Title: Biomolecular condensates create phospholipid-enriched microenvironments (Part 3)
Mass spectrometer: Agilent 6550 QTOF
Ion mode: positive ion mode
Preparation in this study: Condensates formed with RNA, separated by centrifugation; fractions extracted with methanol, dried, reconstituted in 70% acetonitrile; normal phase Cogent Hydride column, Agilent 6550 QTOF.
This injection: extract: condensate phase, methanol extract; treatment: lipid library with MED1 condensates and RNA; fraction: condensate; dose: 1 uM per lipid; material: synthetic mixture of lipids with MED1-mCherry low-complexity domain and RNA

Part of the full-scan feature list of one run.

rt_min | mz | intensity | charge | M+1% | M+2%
27.78 | 149.017 | 8.7e4 | - | - | -
27.78 | 292.108 | 6.5e4 | - | - | -
27.78 | 236.167 | 6.2e4 | - | - | -
27.78 | 160.054 | 4.6e4 | - | - | -
27.83 | 343.112 | 1.2e5 | - | - | -
27.85 | 59.060 | 7.9e4 | - | - | -
27.85 | 257.176 | 5.9e4 | - | - | -
27.90 | 225.151 | 1.3e6 | - | - | -
27.90 | 325.203 | 9.1e5 | 1 | 22 | -
27.90 | 311.188 | 9.0e5 | - | - | -
27.90 | 329.097 | 8.2e5 | - | - | -
27.90 | 221.119 | 7.7e5 | - | - | -
27.90 | 294.208 | 5.2e5 | - | - | -
27.90 | 294.180 | 2.5e5 | - | - | -
27.90 | 302.198 | 1.0e5 | 1 | 19 | -
27.90 | 249.109 | 8.3e4 | - | - | -
27.91 | 251.239 | 3.6e5 | - | - | -
27.93 | 255.124 | 5.4e4 | - | - | -
27.95 | 310.204 | 2.2e5 | - | - | -
27.95 | 309.207 | 1.9e5 | - | - | -
27.95 | 295.203 | 1.2e5 | - | - | -
27.95 | 209.118 | 1.1e5 | - | - | -
27.95 | 279.161 | 7.4e4 | - | - | -
27.95 | 292.115 | 6.6e4 | - | - | -
27.95 | 291.197 | 5.7e4 | - | - | -
27.95 | 165.092 | 5.3e4 | - | - | -
27.95 | 269.140 | 5.3e4 | - | - | -
27.96 | 236.174 | 6.7e4 | - | - | -
27.98 | 169.087 | 7.7e4 | - | - | -
27.98 | 252.242 | 6.6e4 | - | - | -
27.98 | 263.237 | 4.4e4 | - | - | -
28.03 | 310.236 | 1.1e5 | - | - | -
28.03 | 253.145 | 7.0e4 | - | - | -
28.05 | 237.114 | 4.9e5 | - | - | -
28.05 | 235.171 | 4.0e5 | - | - | -
28.05 | 203.108 | 2.1e5 | - | - | -
28.05 | 322.134 | 1.7e5 | - | - | -
28.05 | 312.191 | 1.7e5 | - | - | -
28.05 | 222.122 | 1.1e5 | - | - | -
28.05 | 239.164 | 7.2e4 | - | - | -
28.05 | 165.056 | 4.6e4 | - | - | -
28.14 | 160.061 | 4.9e4 | - | - | -
28.16 | 265.181 | 6.0e4 | - | - | -
28.16 | 209.154 | 5.3e4 | - | - | -
28.18 | 219.139 | 1.4e5 | - | - | -
28.21 | 278.185 | 1.0e5 | - | - | -
28.21 | 238.117 | 7.4e4 | - | - | -
28.39 | 149.024 | 8.7e4 | - | - | -
28.39 | 115.040 | 4.8e4 | - | - | -
28.44 | 209.191 | 1.3e5 | - | - | -
28.48 | 307.116 | 8.5e6 | 1 | 11 | 2
28.48 | 277.182 | 5.4e5 | - | - | -
28.48 | 223.207 | 3.6e5 | - | - | -
28.48 | 161.097 | 2.5e5 | - | - | -
28.48 | 237.223 | 2.3e5 | - | - | -
28.48 | 235.094 | 1.9e5 | - | - | -
28.48 | 197.155 | 9.2e4 | - | - | -
28.48 | 238.144 | 5.7e4 | - | - | -
28.51 | 315.081 | 2.7e5 | - | - | -
28.51 | 118.087 | 6.3e4 | - | - | -
